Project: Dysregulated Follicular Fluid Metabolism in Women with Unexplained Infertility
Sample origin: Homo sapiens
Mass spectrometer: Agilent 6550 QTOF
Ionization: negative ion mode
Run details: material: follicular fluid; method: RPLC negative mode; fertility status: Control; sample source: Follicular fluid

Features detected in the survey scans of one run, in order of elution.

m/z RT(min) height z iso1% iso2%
238.9888 12.27 8.5e2 - - -
938.7340 12.34 3.4e3 1 59 -
486.9953 12.34 1.7e3 - - -
642.9949 12.34 1.6e3 - - -
980.7499 12.34 1.3e3 - - -
230.9879 12.34 1.2e3 - - -
569.3530 12.34 1.1e3 - - -
746.5022 12.42 1.3e3 - - -
629.5414 12.42 1.2e3 - - -
596.4861 12.42 1.2e3 - - -
793.0071 12.42 1.1e3 - - -
306.9856 12.49 1.4e3 - - -
916.6167 12.49 1.3e3 - - -
540.9883 12.49 1.2e3 - - -
671.2535 12.58 4.1e3 1 43 43
593.4639 12.58 1.6e3 - - -
299.0082 12.58 1.5e3 - - -
767.0075 12.58 1.4e3 - - -
877.5582 12.58 1.4e3 - - -
260.9882 12.58 1.2e3 - - -
575.4578 12.58 1.1e3 - - -
830.9977 12.58 1.1e3 - - -
832.9975 12.58 1.0e3 - - -
925.6430 12.66 1.7e3 - - -
646.9980 12.66 1.3e3 - - -
544.8315 12.66 1.2e3 - - -
915.6130 12.72 2.4e3 - - -
483.2754 12.72 2.1e3 - - -
540.9994 12.72 1.6e3 - - -
851.0029 12.72 1.6e3 - - -
899.6281 12.72 1.4e3 - - -
872.6746 12.72 1.3e3 - - -
890.5982 12.72 1.1e3 - - -
879.0106 12.72 1.1e3 - - -
643.2283 12.80 1.5e3 - - -
417.0634 12.80 1.5e3 - - -
690.9959 12.80 1.5e3 - - -
162.0142 12.80 1.3e3 - - -
863.0064 12.80 1.2e3 - - -
994.7988 12.80 1.1e3 - - -
785.6358 12.86 3.3e3 1 56 -
627.5458 12.86 3.1e3 1 46 -
862.6578 12.86 2.7e3 - - -
865.6424 12.90 2.0e3 - - -
889.5879 12.90 2.0e3 - - -
875.6543 12.90 1.8e3 - - -
748.5195 12.90 1.7e3 - - -
873.6723 13.05 2.3e3 - - -
692.9953 13.05 1.7e3 - - -
927.6547 13.05 1.4e3 - - -
217.0071 13.10 2.0e3 - - -
882.5650 13.10 1.6e3 - - -
917.6240 13.17 3.0e3 1 56 -
880.5674 13.17 2.3e3 - - -
191.0114 13.25 3.8e3 - - -
911.6179 13.25 2.6e3 1 67 -
893.5850 13.25 2.3e3 - - -
232.9791 13.25 2.2e3 - - -
423.3162 13.33 2.4e3 - - -
262.9919 13.33 2.3e3 - - -
895.5844 13.33 1.6e3 - - -
969.5673 13.33 1.4e3 - - -
879.5575 13.40 3.2e3 - - -
498.9902 13.40 2.9e3 - - -
967.5544 13.40 2.4e3 - - -
965.5510 13.40 2.4e3 - - -
881.5530 13.40 2.3e3 - - -
544.8310 13.40 1.9e3 - - -
951.0090 13.40 1.4e3 - - -
223.0140 13.40 1.4e3 - - -
191.0085 13.51 4.1e3 - - -
408.9904 13.51 2.8e3 - - -
616.9989 13.51 2.4e3 - - -
206.9940 13.51 2.4e3 - - -
367.2538 13.51 1.8e3 - - -
540.8369 13.51 1.6e3 - - -
276.9882 13.58 3.4e3 - - -
352.9876 13.58 3.3e3 - - -
478.9949 13.58 2.8e3 - - -
510.9955 13.58 2.7e3 - - -
542.8341 13.58 2.2e3 - - -
569.3532 13.58 1.6e3 - - -
294.9870 13.68 3.2e3 - - -
636.9978 13.68 2.7e3 - - -
665.0021 13.68 2.7e3 - - -
182.9855 13.68 2.5e3 - - -
238.9899 13.68 2.4e3 - - -
174.9934 13.68 2.1e3 - - -
778.9985 13.68 2.0e3 - - -
196.9797 13.68 1.9e3 - - -
933.0087 13.68 1.5e3 - - -
935.0111 13.68 1.5e3 - - -
384.9877 13.75 3.4e3 - - -
196.9977 13.75 2.1e3 - - -
869.0084 13.75 1.8e3 - - -
875.0083 13.75 1.8e3 - - -
945.0126 13.75 1.5e3 - - -
380.9898 13.85 4.0e3 - - -
388.9911 13.85 3.5e3 - - -
156.8905 13.85 1.9e3 - - -
923.0066 13.85 1.6e3 - - -
913.0020 13.85 1.5e3 - - -
271.8281 13.94 1.6e3 - - -
939.0100 14.02 1.7e3 - - -
376.9881 14.08 3.9e3 - - -
853.4778 14.08 2.9e3 - - -
775.0039 14.08 2.2e3 - - -
745.5381 14.08 1.8e3 - - -
362.9932 14.18 3.9e3 - - -
348.9894 14.18 3.5e3 - - -
222.9933 14.18 3.1e3 - - -
230.9988 14.18 3.0e3 - - -
937.0045 14.18 1.8e3 - - -
735.5062 14.18 1.8e3 - - -
841.5181 14.25 3.9e3 - - -
218.9864 14.25 2.9e3 - - -
776.5242 14.25 2.0e3 - - -
233.8579 14.25 2.0e3 - - -
344.9890 14.35 3.4e3 - - -
206.9896 14.35 2.6e3 - - -
903.5040 14.35 1.9e3 - - -
925.0053 14.35 1.6e3 - - -
191.0119 14.41 3.6e3 - - -
936.4497 14.41 2.1e3 - - -
174.9515 14.41 2.1e3 - - -
288.9909 14.50 3.1e3 - - -
868.5418 14.50 3.0e3 1 57 -
904.5043 14.50 2.9e3 2 55 -
912.4433 14.50 2.1e3 - - -
917.0094 14.50 1.7e3 - - -
414.9892 14.57 4.0e3 - - -
228.8784 14.57 3.9e3 - - -
260.9880 14.57 3.3e3 - - -
744.5370 14.57 2.7e3 - - -
238.9908 14.57 2.6e3 - - -
853.5613 14.57 2.5e3 - - -
509.3324 14.57 1.8e3 - - -
895.0048 14.57 1.7e3 - - -
876.4788 14.68 3.7e3 - - -
654.9995 14.68 2.9e3 - - -
256.9864 14.68 2.8e3 - - -
196.9799 14.68 2.5e3 - - -
218.9993 14.68 2.2e3 - - -
877.0059 14.68 2.0e3 - - -
929.0084 14.68 1.8e3 - - -
939.0051 14.75 1.8e3 - - -
903.0059 14.75 1.7e3 - - -
874.4728 14.83 3.4e3 - - -
851.4813 14.83 3.3e3 - - -
845.0026 14.83 2.1e3 - - -
938.4583 14.83 2.0e3 - - -
835.5183 14.83 2.0e3 - - -
269.8309 14.83 1.7e3 - - -
879.5038 14.90 3.1e3 - - -
770.5476 14.90 3.0e3 1 55 -
778.5339 14.90 2.3e3 - - -
888.5306 14.90 2.3e3 - - -
872.5612 14.90 2.1e3 - - -
426.9896 14.97 3.5e3 - - -
592.9970 14.97 3.2e3 - - -
908.4341 14.97 2.3e3 - - -
877.4834 14.97 2.1e3 - - -
270.9835 15.06 3.4e3 - - -
870.5495 15.06 3.3e3 1 61 -
596.9957 15.06 3.1e3 - - -
670.9994 15.06 2.8e3 - - -
707.0010 15.06 2.6e3 - - -
933.0069 15.06 1.9e3 - - -
542.8353 15.06 1.8e3 - - -
899.0067 15.06 1.7e3 - - -
917.0082 15.06 1.6e3 - - -
258.9887 15.15 4.0e3 - - -
282.9947 15.15 3.6e3 - - -
902.4965 15.15 3.3e3 - - -
857.5039 15.15 2.8e3 - - -
238.9877 15.15 2.5e3 - - -
882.5234 15.15 2.0e3 - - -
144.9878 15.15 1.9e3 - - -
901.0058 15.15 1.8e3 - - -
906.5210 15.15 1.8e3 - - -
910.4332 15.23 2.3e3 - - -
806.5501 15.23 2.3e3 - - -
800.5213 15.23 2.1e3 - - -
863.5367 15.23 1.9e3 - - -
745.5362 15.23 1.8e3 - - -
880.5068 15.31 4.1e3 1 51 -
768.5271 15.31 3.4e3 - - -
743.5270 15.31 2.6e3 - - -
767.0020 15.31 2.2e3 - - -
858.5780 15.31 2.0e3 - - -
809.0039 15.38 2.4e3 - - -
878.5743 15.38 2.1e3 - - -
502.9908 15.46 3.3e3 - - -
921.0068 15.46 1.8e3 - - -
919.0063 15.46 1.6e3 - - -
290.9995 15.55 3.4e3 - - -
913.0049 15.55 1.7e3 - - -
769.5307 15.65 1.7e3 - - -
833.5958 15.73 2.5e3 - - -
891.0052 15.73 1.9e3 - - -
582.9971 15.83 3.2e3 - - -
924.9998 15.83 1.8e3 - - -
953.0093 15.83 1.6e3 - - -
394.9879 15.91 3.8e3 - - -
222.9909 15.91 3.1e3 - - -
161.8383 16.17 3.9e3 - - -
205.8331 16.17 3.6e3 - - -
128.8867 16.26 3.0e3 - - -
905.5615 16.26 1.8e3 - - -
951.0058 16.26 1.6e3 - - -
590.2458 16.26 1.6e3 - - -
130.8842 16.42 3.5e3 - - -
836.6278 16.42 2.1e3 - - -
271.8273 16.49 3.2e3 - - -
141.8637 16.49 3.2e3 - - -
269.8307 16.49 3.0e3 - - -
207.8302 16.49 2.6e3 - - -
833.6132 16.49 2.4e3 - - -
143.8607 16.49 2.4e3 - - -
170.8279 16.49 2.2e3 - - -
172.8272 16.49 2.1e3 - - -
200.7987 16.57 2.8e3 - - -
246.9888 16.64 4.0e3 - - -
225.8390 16.64 4.0e3 - - -
544.9952 16.64 3.7e3 - - -
534.9921 16.64 3.4e3 - - -
230.8750 16.64 3.4e3 - - -
152.9919 16.64 3.1e3 - - -
234.9904 16.64 2.9e3 - - -
208.9976 16.64 2.7e3 - - -
783.0016 16.64 2.7e3 - - -
755.0010 16.64 2.6e3 - - -
203.7926 16.64 2.0e3 - - -
652.9974 16.72 4.2e3 - - -
684.9992 16.72 4.2e3 - - -
744.9990 16.72 4.1e3 - - -
724.9992 16.72 4.1e3 - - -
765.0005 16.72 4.1e3 - - -
726.9989 16.72 4.1e3 - - -
821.0022 16.72 4.1e3 - - -
716.9990 16.72 4.1e3 - - -
674.9972 16.72 4.1e3 - - -
862.5310 16.72 4.1e3 1 62 -
741.0001 16.72 4.0e3 - - -
815.0036 16.72 4.0e3 - - -
212.9920 16.72 4.0e3 - - -
843.0031 16.72 4.0e3 - - -
833.0019 16.72 4.0e3 2 76 -
766.9971 16.72 4.0e3 - - -
793.0013 16.72 4.0e3 - - -
786.9985 16.72 4.0e3 - - -
706.9974 16.72 4.0e3 - - -
857.0035 16.72 4.0e3 2 105 -
781.0010 16.72 3.9e3 - - -
791.0020 16.72 3.9e3 - - -
761.0001 16.72 3.9e3 - - -
805.0016 16.72 3.9e3 - - -
831.0035 16.72 3.9e3 - - -
795.0000 16.72 3.9e3 - - -
735.0001 16.72 3.9e3 2 84 -
198.9880 16.72 3.9e3 - - -
720.9996 16.72 3.8e3 - - -
847.0034 16.72 3.8e3 - - -
158.9831 16.72 3.8e3 - - -
771.0013 16.72 3.8e3 - - -
823.0013 16.72 3.7e3 - - -
813.0019 16.72 3.7e3 - - -
210.9915 16.72 3.7e3 - - -
789.0021 16.72 3.7e3 - - -
666.9982 16.72 3.7e3 - - -
801.0015 16.72 3.7e3 - - -
859.0035 16.72 3.7e3 - - -
752.9998 16.72 3.7e3 - - -
799.0001 16.72 3.7e3 - - -
807.0027 16.72 3.6e3 - - -
785.0016 16.72 3.6e3 - - -
238.9906 16.72 3.6e3 - - -
855.0030 16.72 3.6e3 - - -
144.9882 16.72 3.5e3 - - -
748.9999 16.72 3.5e3 - - -
835.0043 16.72 3.5e3 - - -
773.0007 16.72 3.5e3 - - -
915.0051 16.72 3.5e3 - - -
851.0016 16.72 3.4e3 - - -
825.0031 16.72 3.4e3 - - -
875.0024 16.72 3.4e3 - - -
889.0034 16.72 3.4e3 - - -
887.0046 16.72 3.4e3 - - -
837.0026 16.72 3.3e3 - - -
879.0048 16.72 3.3e3 - - -
883.0056 16.72 3.3e3 - - -
817.0026 16.72 3.3e3 - - -
845.0021 16.72 3.3e3 - - -
176.9921 16.72 3.2e3 - - -
853.0031 16.72 3.2e3 - - -
765.5467 16.72 3.2e3 - - -
827.0024 16.72 3.2e3 - - -
871.0048 16.72 3.1e3 - - -
234.9864 16.72 3.1e3 - - -
839.0030 16.72 3.1e3 - - -
174.9929 16.72 3.1e3 - - -
877.0012 16.72 3.0e3 - - -
863.0036 16.72 3.0e3 - - -
132.9865 16.72 3.0e3 - - -
861.0033 16.72 3.0e3 - - -
855.6432 16.72 2.6e3 - - -
803.6137 16.72 2.6e3 - - -
164.9920 16.72 2.5e3 - - -
687.5290 16.81 4.2e3 - - -
157.8574 16.81 2.2e3 - - -
159.0005 16.88 3.4e3 - - -
186.8688 16.88 3.2e3 - - -
218.0238 16.88 3.2e3 - - -
219.0206 16.88 3.0e3 - - -
598.2750 16.98 3.7e3 - - -
602.2881 16.98 3.7e3 1 32 -
582.3035 16.98 3.2e3 - - -
612.2487 16.98 3.1e3 - - -
544.3060 16.98 2.6e3 - - -
283.2546 16.98 2.5e3 - - -
478.2827 16.98 2.4e3 - - -
538.2989 16.98 2.1e3 - - -
279.2249 16.98 1.9e3 - - -
452.2672 16.98 1.9e3 - - -
648.2037 16.98 1.8e3 - - -
608.3029 16.98 1.8e3 - - -
606.3063 16.98 1.7e3 - - -
640.1906 16.98 1.7e3 - - -
636.2470 16.98 1.6e3 - - -
102.9519 16.98 1.4e3 - - -
220.8478 17.04 2.7e3 - - -
614.2529 17.04 2.5e3 - - -
502.2599 17.04 2.1e3 - - -
132.8639 17.04 1.9e3 - - -
646.2065 17.04 1.8e3 - - -
642.1869 17.04 1.7e3 - - -
227.8769 17.04 1.1e3 - - -
159.8734 17.04 9.4e2 - - -
672.2095 17.04 9.0e2 - - -
154.9221 17.09 1.3e3 - - -
267.8417 17.09 9.6e2 - - -
118.0249 17.09 8.1e2 - - -
202.7968 17.09 5.9e2 - - -
168.8300 17.15 1.2e3 - - -
162.0137 17.15 8.9e2 - - -
168.8666 17.15 8.9e2 - - -
138.9153 17.15 8.0e2 - - -
227.8363 17.15 5.4e2 - - -
181.8323 17.16 9.4e2 - - -
262.7755 17.16 6.5e2 - - -
266.8461 17.16 5.0e2 - - -
167.9032 17.16 4.4e2 - - -
383.9469 17.16 3.1e2 - - -
141.8851 17.18 1.8e3 - - -
183.8740 17.18 1.1e3 - - -
127.8660 17.18 9.0e2 - - -
279.8580 17.18 6.1e2 - - -
121.0250 17.18 4.6e2 - - -
143.8826 17.22 1.2e3 - - -
154.9841 17.22 8.1e2 - - -
260.7747 17.22 4.7e2 - - -
150.8555 17.23 8.0e2 - - -
232.8754 17.23 6.2e2 - - -
131.8850 17.23 4.4e2 - - -
132.8808 17.25 1.2e3 - - -
174.8293 17.25 1.1e3 - - -
299.8182 17.25 6.8e2 - - -
224.9852 17.25 6.0e2 - - -
208.9922 17.28 6.4e2 - - -
248.9927 17.28 4.5e2 - - -
193.9886 17.28 4.4e2 - - -
318.9847 17.28 3.9e2 - - -
176.9771 17.30 1.1e3 - - -
147.9824 17.30 6.2e2 - - -
263.8448 17.32 3.5e3 1 31 63
218.9212 17.32 1.2e3 - - -
191.9900 17.32 5.7e2 - - -
188.9910 17.32 5.0e2 - - -
211.9960 17.32 4.0e2 - - -
380.9729 17.32 3.2e2 - - -
177.8386 17.33 2.8e3 - - -
134.8620 17.33 1.7e3 - - -
222.9807 17.33 8.6e2 - - -
164.9903 17.33 8.0e2 - - -
136.9065 17.33 6.1e2 - - -
120.9333 17.33 5.1e2 - - -
190.9882 17.33 4.2e2 - - -
300.8224 17.33 3.5e2 - - -
301.8178 17.35 8.9e2 - - -
124.9763 17.35 8.7e2 - - -
262.8491 17.35 8.3e2 - - -
212.9490 17.35 6.9e2 - - -
232.9321 17.35 6.2e2 - - -
237.9952 17.35 5.3e2 - - -
138.9971 17.35 3.9e2 - - -
145.8576 17.35 3.7e2 - - -
202.8253 17.35 3.5e2 - - -
132.9859 17.35 3.5e2 - - -
150.9749 17.37 3.4e3 - - -
140.9468 17.37 2.6e3 - - -
